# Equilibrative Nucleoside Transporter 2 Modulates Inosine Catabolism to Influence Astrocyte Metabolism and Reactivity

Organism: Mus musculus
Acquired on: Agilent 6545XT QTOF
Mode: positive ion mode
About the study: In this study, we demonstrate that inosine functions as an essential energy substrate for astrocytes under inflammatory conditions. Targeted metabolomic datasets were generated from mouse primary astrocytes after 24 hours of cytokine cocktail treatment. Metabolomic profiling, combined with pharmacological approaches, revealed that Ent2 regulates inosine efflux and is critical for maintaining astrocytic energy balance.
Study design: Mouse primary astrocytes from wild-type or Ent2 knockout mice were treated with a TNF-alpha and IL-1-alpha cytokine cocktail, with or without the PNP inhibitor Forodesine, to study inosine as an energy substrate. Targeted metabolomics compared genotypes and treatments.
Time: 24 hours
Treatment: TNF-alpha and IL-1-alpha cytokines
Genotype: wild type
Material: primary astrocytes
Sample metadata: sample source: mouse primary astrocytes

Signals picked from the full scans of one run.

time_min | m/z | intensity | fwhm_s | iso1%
5.79 | 184.966 | 1.9e3 | 9 | -
5.79 | 202.976 | 1.7e3 | 9 | -
5.81 | 205.154 | 2.4e3 | 8 | -
5.81 | 340.027 | 1.7e3 | 12 | -
5.83 | 338.075 | 1.5e3 | 3 | -
5.90 | 508.003 | 5.5e4 | 5 | 6
5.90 | 545.957 | 6.5e3 | 7 | 10
5.91 | 529.983 | 5.5e3 | 7 | 9
5.93 | 137.065 | 1.8e3 | 10 | -
5.94 | 247.093 | 2.7e3 | 6 | 12
5.97 | 136.062 | 3.7e4 | 10 | -
5.98 | 119.035 | 2.1e3 | 10 | -
6.04 | 444.030 | 1.4e3 | 4 | -
6.11 | 116.071 | 9.5e3 | 5 | 7
6.11 | 146.164 | 2.1e3 | 5 | -
6.11 | 158.092 | 2.1e3 | 5 | -
6.11 | 112.112 | 1.5e3 | 6 | -
6.12 | 175.119 | 8.4e4 | 4 | 4
6.13 | 130.097 | 6.6e3 | 5 | 6
6.14 | 262.051 | 3.6e3 | 6 | 10
6.14 | 482.270 | 2.8e3 | 7 | 20
6.15 | 184.073 | 7.4e4 | 6 | -
6.15 | 124.999 | 3.1e3 | 6 | -
6.16 | 484.974 | 2.3e3 | 4 | -
6.18 | 613.160 | 2.2e5 | 4 | 17
6.18 | 651.114 | 6.9e3 | 5 | 17
6.18 | 635.140 | 5.7e3 | 5 | 18
6.22 | 189.134 | 2.4e3 | 7 | -
6.34 | 483.990 | 1.7e3 | 5 | -
6.38 | 112.051 | 3.1e3 | 8 | -
6.46 | 375.224 | 7.7e3 | 3 | 12
6.48 | 130.086 | 4.3e3 | 10 | -
6.48 | 523.997 | 3.6e3 | 5 | 10
6.50 | 246.155 | 1.6e3 | 5 | -
6.53 | 189.160 | 2.4e4 | 8 | 8
6.63 | 260.197 | 1.6e4 | 6 | 9
6.64 | 144.102 | 2.2e3 | 7 | -
6.65 | 484.275 | 1.7e3 | 5 | -
6.67 | 242.642 | 3.3e3 | 7 | 31
6.71 | 228.225 | 1.6e3 | 204 | -
6.72 | 129.139 | 7.9e3 | 64 | -
6.74 | 218.149 | 4.6e3 | 5 | 9
6.75 | 216.226 | 1.5e3 | 63 | -
6.83 | 162.131 | 1.7e3 | 7 | -
6.85 | 72.081 | 2.6e4 | 7 | 9
6.86 | 144.102 | 1.3e5 | 7 | 4
6.86 | 84.081 | 9.4e4 | 8 | 3
6.86 | 161.129 | 3.2e4 | 7 | -
6.94 | 115.123 | 1.7e3 | 92 | -
6.96 | 141.138 | 3.5e3 | 177 | -
6.96 | 112.112 | 3.5e3 | 64 | -
6.97 | 98.096 | 5.2e3 | 92 | 7
6.99 | 246.182 | 1.6e5 | 6 | 6
7.00 | 230.186 | 8.1e3 | 9 | -
7.00 | 142.086 | 5.9e3 | 9 | 7
7.01 | 146.165 | 6.4e3 | 63 | -
7.03 | 89.108 | 5.6e3 | 83 | -
7.04 | 127.123 | 3.5e3 | 190 | -
7.09 | 215.223 | 1.5e4 | 163 | -
7.13 | 158.165 | 9.0e3 | 83 | -
7.14 | 357.249 | 1.2e4 | 10 | 15
7.18 | 261.174 | 2.7e4 | 21 | 8
7.18 | 173.074 | 3.6e3 | 24 | 12
7.19 | 175.144 | 2.4e3 | 10 | 10
7.22 | 298.186 | 3.6e3 | 10 | -
7.26 | 227.223 | 1.4e4 | 237 | -
7.37 | 369.249 | 2.6e3 | 10 | 19
7.58 | 712.932 | 1.6e3 | 5 | -
7.59 | 993.506 | 7.6e4 | 3 | 8
7.59 | 993.706 | 7.4e4 | 3 | 4
7.59 | 993.304 | 4.9e4 | 3 | 29
7.59 | 994.106 | 3.1e4 | 3 | 5
7.59 | 993.103 | 1.7e4 | 3 | -
7.59 | 998.101 | 8.3e3 | 4 | -
7.59 | 997.900 | 8.1e3 | 4 | 12
7.59 | 621.193 | 6.1e3 | 4 | 60
7.59 | 1001.093 | 2.9e3 | 4 | 50
7.59 | 713.218 | 2.5e3 | 4 | -
7.59 | 1000.893 | 2.3e3 | 3 | 54
7.59 | 621.068 | 2.2e3 | 4 | -
7.59 | 621.820 | 2.0e3 | 3 | -
7.59 | 713.360 | 1.9e3 | 4 | -
7.59 | 1241.374 | 1.9e3 | 3 | 125
7.59 | 715.500 | 1.8e3 | 4 | 24
7.59 | 721.073 | 1.7e3 | 3 | -
7.59 | 624.067 | 1.6e3 | 4 | -
7.59 | 715.355 | 1.6e3 | 4 | 47
7.59 | 715.213 | 1.4e3 | 4 | -
7.60 | 709.935 | 9.2e4 | 3 | 2
7.60 | 828.090 | 9.1e4 | 3 | 4
7.60 | 710.079 | 9.0e4 | 3 | 2
7.60 | 828.424 | 6.8e4 | 3 | 3
7.60 | 710.222 | 6.5e4 | 3 | 2
7.60 | 709.792 | 6.2e4 | 3 | 6
7.60 | 827.922 | 6.2e4 | 3 | 148
7.60 | 993.906 | 5.4e4 | 3 | 4
7.60 | 710.365 | 4.0e4 | 3 | 2
7.60 | 709.648 | 2.2e4 | 3 | 42
7.60 | 827.754 | 2.0e4 | 3 | -
7.60 | 710.508 | 1.9e4 | 3 | 3
